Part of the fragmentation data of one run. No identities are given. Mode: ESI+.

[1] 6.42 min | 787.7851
241.040:0.09
255.077:0.09
259.022:0.08
267.078:0.10
291.144:0.08
308.996:0.10
347.109:0.07
349.129:0.27
367.075:0.35
383.075:0.09
385.099:1.00
386.079:0.32
403.043:0.19
733.295:0.11
733.580:0.08
751.452:0.23
769.475:0.41
770.543:0.17

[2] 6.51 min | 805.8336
238.949:0.09
241.047:0.11
255.043:0.10
309.082:0.10
331.148:0.15
349.057:0.21
367.120:0.37
383.096:0.13
385.080:0.79
386.033:0.14
401.065:0.16
403.100:0.49
733.539:0.22
751.526:0.20
769.518:0.54
770.529:0.12
787.525:1.00
788.536:0.38

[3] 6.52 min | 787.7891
239.100:0.13
241.013:0.23
253.004:0.14
348.991:0.17
365.232:0.13
367.060:0.57
369.098:0.20
383.073:0.16
385.105:0.99
386.125:0.14
401.048:0.14
403.098:0.13
733.502:0.37
751.531:0.52
752.570:0.13
767.443:0.17
769.490:1.00
770.548:0.36

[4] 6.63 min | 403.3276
223.070:0.11
235.039:0.09
239.079:0.08
241.041:0.18
253.068:0.13
271.101:0.09
309.101:0.09
327.043:0.09
337.109:0.08
339.087:0.10
349.117:0.31
355.068:0.15
367.127:0.71
368.141:0.18
373.109:0.09
383.035:0.09
385.082:1.00
386.082:0.20

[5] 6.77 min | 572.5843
390.147:0.32
391.164:0.08
392.151:0.39
393.172:0.09
408.135:0.04
410.152:0.12
510.180:0.05
510.916:0.04
513.013:0.04
534.919:0.79
535.922:0.33
536.925:0.06
538.895:0.36
539.885:0.14
540.917:0.06
552.948:1.00
553.933:0.35
554.988:0.09

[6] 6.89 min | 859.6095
365.023:0.11
438.995:0.07
441.064:1.00
441.998:0.07
460.932:0.09
493.943:0.08
508.991:0.08
543.101:0.08
576.171:0.09
577.991:0.09
584.622:0.08
683.272:0.10
777.023:0.09
779.267:0.09
791.429:0.07
811.249:0.13
839.398:0.11
840.228:0.09

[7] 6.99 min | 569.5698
353.046:0.12
354.097:0.03
491.219:0.02
509.184:1.00
510.157:0.23
511.203:0.02

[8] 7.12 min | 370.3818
310.193:0.05
334.162:0.06
335.165:0.02
350.187:0.15
351.183:0.03
352.176:1.00
353.147:0.15

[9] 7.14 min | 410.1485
239.926:0.04
255.053:0.03
264.065:0.15
265.075:0.04
294.133:0.03
302.963:0.03
306.132:0.08
307.116:0.03
322.078:0.08
350.040:0.04
372.068:0.04
378.202:0.04
380.077:0.05
390.154:0.26
391.065:0.10
392.139:1.00
393.129:0.20
401.984:0.04

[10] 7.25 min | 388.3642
296.162:0.03
314.154:0.05
326.190:0.04
334.203:0.03
335.224:0.03
352.199:1.00
353.187:0.29
368.180:0.08
369.201:0.03
370.150:0.77
371.154:0.14

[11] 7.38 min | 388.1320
296.195:0.06
297.179:0.03
314.148:0.46
315.151:0.09
326.223:0.06
334.226:0.04
340.216:0.07
350.181:0.13
351.214:0.04
352.192:1.00
353.183:0.24
368.158:0.83
369.160:0.18
370.148:0.74
371.146:0.09

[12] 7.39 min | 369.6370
308.172:0.08
332.191:0.03
334.145:0.05
340.243:0.03
349.173:0.02
350.155:1.00
351.142:0.24
352.161:0.50

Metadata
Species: Fungi
Mass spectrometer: amaZon X
Preparation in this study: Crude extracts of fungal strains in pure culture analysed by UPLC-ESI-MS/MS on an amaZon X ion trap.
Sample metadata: material: crude extract of pure fungal culture; method: UPLC-ESI-MS/MS, amaZon X; setting: root endosphere isolate
Study: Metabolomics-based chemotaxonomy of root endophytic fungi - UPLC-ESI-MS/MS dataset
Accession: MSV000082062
